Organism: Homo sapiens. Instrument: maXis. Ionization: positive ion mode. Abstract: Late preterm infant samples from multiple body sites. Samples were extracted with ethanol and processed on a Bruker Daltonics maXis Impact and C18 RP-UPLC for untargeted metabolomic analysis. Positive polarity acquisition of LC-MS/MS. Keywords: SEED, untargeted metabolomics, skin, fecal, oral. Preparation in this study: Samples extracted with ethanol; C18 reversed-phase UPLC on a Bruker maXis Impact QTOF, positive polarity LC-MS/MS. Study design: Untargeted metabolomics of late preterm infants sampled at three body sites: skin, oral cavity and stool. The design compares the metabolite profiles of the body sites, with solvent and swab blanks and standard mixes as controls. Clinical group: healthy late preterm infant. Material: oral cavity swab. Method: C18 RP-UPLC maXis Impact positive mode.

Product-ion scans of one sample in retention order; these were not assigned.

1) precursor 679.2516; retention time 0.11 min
337.104:51 338.108:13 365.136:100 366.140:26 367.138:4

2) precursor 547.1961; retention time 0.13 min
233.078:14 337.104:100 338.106:20

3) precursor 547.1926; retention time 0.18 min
233.079:15 337.104:100 338.108:16

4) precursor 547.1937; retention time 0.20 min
233.077:16 337.104:100 338.108:22 339.109:3

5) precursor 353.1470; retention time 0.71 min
105.035:8 133.018:19 151.029:6 157.083:10 171.030:14 173.048:14 189.040:13 191.060:54 207.053:33 209.035:7 209.070:64 219.054:72 237.064:100 307.143:7

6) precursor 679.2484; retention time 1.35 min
337.103:59 338.106:8 365.134:100 366.139:23

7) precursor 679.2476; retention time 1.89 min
337.102:57 338.104:13 365.133:100 366.136:22 367.135:3

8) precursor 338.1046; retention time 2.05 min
105.035:21 178.998:18 197.012:22 215.021:73 285.060:27 338.104:100

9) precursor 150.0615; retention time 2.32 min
77.040:19 95.048:29 105.035:100 106.040:8

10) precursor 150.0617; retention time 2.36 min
77.039:40 95.049:40 95.085:4 105.036:100 106.036:11 123.079:4

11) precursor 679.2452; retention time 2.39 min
337.101:55 338.106:9 365.132:100 366.137:21

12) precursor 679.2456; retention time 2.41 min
337.101:52 338.105:10 365.132:100 366.135:23 367.137:4

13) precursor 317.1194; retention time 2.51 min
105.033:37 149.058:100 150.061:10 152.045:4 166.060:3 167.068:9 178.060:9 179.032:4 182.056:14 183.061:3 194.055:18 195.060:4 197.079:13 209.079:5

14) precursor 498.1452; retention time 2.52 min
115.038:5 133.047:4 153.053:20 154.059:8 170.053:6 185.078:100 186.082:10 197.080:5 209.078:10 227.090:5 251.121:5 268.067:5 281.101:4 403.088:6

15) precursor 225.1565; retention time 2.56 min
82.053:11 95.059:3 96.066:4 105.032:4 125.106:100 126.110:9 225.157:51

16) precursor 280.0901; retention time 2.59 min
92.049:37 95.060:5 108.043:60 109.047:5 110.059:5 122.070:8 124.085:100 125.088:8 156.010:49 157.012:4 186.031:16 204.041:59 205.043:6 213.111:19

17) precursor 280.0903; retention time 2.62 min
92.049:38 95.060:5 108.043:61 109.046:4 110.059:5 122.070:8 124.085:100 125.071:4 125.088:8 156.010:48 186.031:15 204.041:59 205.044:5 213.111:19

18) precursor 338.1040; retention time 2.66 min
103.040:29 105.033:76 110.070:35 180.076:36 199.064:30 215.022:35 261.060:41 338.104:100

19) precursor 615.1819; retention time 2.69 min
301.070:12 337.101:100 338.103:22

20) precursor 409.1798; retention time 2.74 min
105.035:4 106.028:6 109.027:22 124.037:28 141.055:7 147.113:7 223.093:5 230.136:5 261.062:5 268.078:32 269.081:10 391.187:39 407.183:22 409.179:100

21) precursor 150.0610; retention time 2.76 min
77.039:24 95.049:24 96.052:3 105.035:100 106.036:10

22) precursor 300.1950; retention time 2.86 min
81.069:23 84.080:18 99.043:30 102.091:21 115.037:32 123.115:49 126.053:19 143.093:50 145.048:72 159.064:62 202.104:100 216.121:88 227.136:16 245.146:36

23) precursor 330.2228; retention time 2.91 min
105.032:26 116.106:18 123.114:5 149.058:100 150.061:7

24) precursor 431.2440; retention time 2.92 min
86.096:45 123.043:14 132.099:26 139.038:11 147.043:15 151.037:100 159.075:38 165.053:13 181.048:12 187.070:24 201.121:39 203.136:21 229.114:45 303.082:72

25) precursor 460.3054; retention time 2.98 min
89.059:11 133.085:15 213.039:14 229.071:18 231.050:48 247.080:29 249.061:49 287.076:40 305.086:100 396.145:11 440.168:30 441.172:10 442.185:17 458.180:60

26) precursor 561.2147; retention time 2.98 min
213.041:9 231.051:39 232.053:3 249.061:72 250.065:6 387.127:100 388.130:17 389.133:3 405.137:5

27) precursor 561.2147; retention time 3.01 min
213.040:11 231.051:43 232.053:4 249.061:93 250.065:10 267.072:4 337.100:22 338.104:4 387.127:100 388.130:14 389.137:4 405.135:4

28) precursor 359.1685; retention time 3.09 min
105.033:56 151.040:6 163.073:75 164.075:6 181.051:10 193.083:5 199.062:22 215.022:5 215.055:17 217.072:73 218.074:6 233.066:31 235.082:100 236.082:6

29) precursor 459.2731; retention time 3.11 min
87.043:4 89.059:100 90.064:8 107.069:4 133.084:86 134.089:9 137.056:8 149.057:5 167.067:5 175.074:7 177.109:21 249.110:14 251.125:7 457.234:5

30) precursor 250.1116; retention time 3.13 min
128.060:46 129.068:92 131.083:48 141.068:62 142.075:34 144.055:60 145.062:33 157.063:53 159.078:100 170.070:50 171.078:34 187.073:47 203.066:59 204.074:51

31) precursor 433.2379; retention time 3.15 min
70.066:26 98.974:10 141.099:75 142.104:12 143.115:16 149.056:12 166.086:18 169.094:100 170.099:14 171.111:12 189.089:16 249.110:23 265.151:11 268.159:12

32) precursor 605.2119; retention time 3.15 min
167.069:3 181.093:5 249.108:13 250.110:4 251.114:3 291.117:15 293.133:3 320.097:3 323.139:2 337.100:8 365.130:14 445.178:2 495.138:3 605.211:100

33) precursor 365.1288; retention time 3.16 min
92.049:13 105.032:11 108.043:15 124.084:44 156.010:19 178.084:32 179.001:12 186.032:10 194.078:32 197.009:19 204.041:52 215.019:16 242.044:21 365.128:100

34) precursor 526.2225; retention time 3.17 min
149.057:10 151.038:12 159.090:100 160.093:13 181.047:22 219.098:59 220.101:16 265.137:10 267.152:43 281.133:93 282.136:21 283.146:29 337.101:12 351.129:16

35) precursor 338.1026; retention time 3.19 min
97.065:15 105.034:27 105.070:16 117.064:16 149.093:15 222.094:19 261.088:15 323.192:45 336.159:21 338.103:100

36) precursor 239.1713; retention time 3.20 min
82.052:7 96.066:3 125.106:100 126.109:6 239.172:82

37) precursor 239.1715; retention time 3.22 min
82.053:6 105.032:7 125.105:100 126.109:5 239.172:89

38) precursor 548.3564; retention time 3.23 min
89.059:7 133.084:15 177.108:6 181.047:9 233.077:15 265.101:7 291.115:4 293.135:7 305.136:4 307.149:12 323.142:9 337.099:100 338.101:23 503.295:6

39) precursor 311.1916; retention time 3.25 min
105.032:37 149.058:76 151.038:8 151.121:7 165.136:17 179.116:25 193.131:57 194.134:5 197.124:6 211.140:9 265.186:8 293.181:96 294.184:17 311.192:100

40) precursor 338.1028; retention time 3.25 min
105.034:31 149.096:22 163.075:37 167.067:41 181.044:23 197.011:20 215.022:20 229.071:26 247.083:46 285.061:23 338.103:100

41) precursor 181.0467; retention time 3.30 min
65.040:11 82.041:23 85.027:14 95.011:29 105.042:15 108.018:68 109.023:11 110.034:38 123.006:100 137.022:36 138.030:28 153.054:14 179.153:11 181.043:27

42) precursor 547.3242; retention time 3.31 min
89.059:100 133.084:100 134.088:8 177.109:35 181.049:10 233.075:13 249.107:8 265.136:7 285.125:17 303.120:7 307.147:13 319.100:12 337.098:97 338.102:21

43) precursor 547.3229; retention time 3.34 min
89.059:36 133.084:39 177.109:15 181.044:16 233.076:16 245.067:14 263.076:22 267.152:74 301.090:40 307.146:27 319.100:100 337.099:97 338.103:24 545.251:20

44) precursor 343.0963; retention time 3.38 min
105.032:57 106.035:5 123.043:4 137.057:18 140.044:16 149.021:5 153.051:6 163.073:60 164.077:4 171.062:6 181.047:100 182.051:8 215.020:3

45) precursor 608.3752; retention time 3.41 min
89.059:24 133.083:43 134.087:3 177.109:17 221.134:4 267.152:100 268.157:11 365.130:15 367.166:4 591.349:9 608.370:3

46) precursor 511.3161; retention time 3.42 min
181.047:15 267.152:100 268.156:15 509.250:3

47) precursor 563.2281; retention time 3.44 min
227.055:4 245.066:12 247.090:8 263.076:22 267.151:4 301.091:37 302.095:4 319.101:100 320.105:13 337.099:3 563.229:8

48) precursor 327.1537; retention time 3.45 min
97.064:8 135.079:9 137.057:40 149.059:8 163.074:10 167.068:12 193.130:16 203.053:10 207.144:17 225.156:12 247.081:13 307.197:41 325.160:15 325.203:100

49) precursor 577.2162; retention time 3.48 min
167.067:5 261.104:3 263.120:4 265.137:6 267.151:6 291.115:2 307.144:4 308.152:1 337.099:20 338.104:2 365.129:8 366.139:1 479.151:3 577.216:100

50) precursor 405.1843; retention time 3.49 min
105.033:6 123.043:5 131.047:4 133.065:4 149.057:5 161.058:7 163.071:14 167.068:100 168.072:15 181.045:6 181.082:4 193.084:8 219.099:4 405.188:5

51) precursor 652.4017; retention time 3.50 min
133.084:5 307.145:4 337.099:100 338.102:15

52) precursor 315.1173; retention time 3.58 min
105.032:37 149.057:100 150.061:10 245.065:3

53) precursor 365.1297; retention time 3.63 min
121.062:4 167.068:7 221.077:4 233.087:17 234.093:5 247.101:7 301.094:5 345.175:48 346.178:13 347.178:8 362.229:6 363.110:4 363.185:100 365.130:42

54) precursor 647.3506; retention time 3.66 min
86.096:34 149.058:11 173.126:39 201.120:46 203.062:27 245.181:14 298.133:10 316.144:32 337.099:100 385.166:66 386.170:13 403.174:40 404.179:11 498.249:15

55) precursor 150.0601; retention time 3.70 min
77.038:24 95.048:28 105.033:100 106.037:7

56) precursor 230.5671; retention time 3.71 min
77.038:7 95.047:11 105.032:100 106.035:10 117.000:4 149.057:51 150.060:8 160.988:17 163.025:7 178.998:35 197.008:61 198.012:5 215.018:83 216.021:8

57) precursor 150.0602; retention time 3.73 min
77.038:23 95.048:28 105.033:100 106.037:6

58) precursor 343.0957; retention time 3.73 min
105.032:52 140.045:12 149.057:22 150.981:5 153.052:8 155.067:6 163.072:26 171.062:5 181.046:100 182.049:9 238.053:4 238.995:9 265.010:4 283.021:24

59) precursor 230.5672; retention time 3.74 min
77.039:10 95.048:13 105.032:100 106.035:7 116.999:4 149.057:44 150.059:8 160.988:19 163.025:6 178.998:35 197.008:60 198.012:4 215.018:92 216.023:8

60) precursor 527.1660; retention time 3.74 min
153.051:8 155.067:4 181.046:100 182.049:10 185.077:22 199.056:5 325.085:7
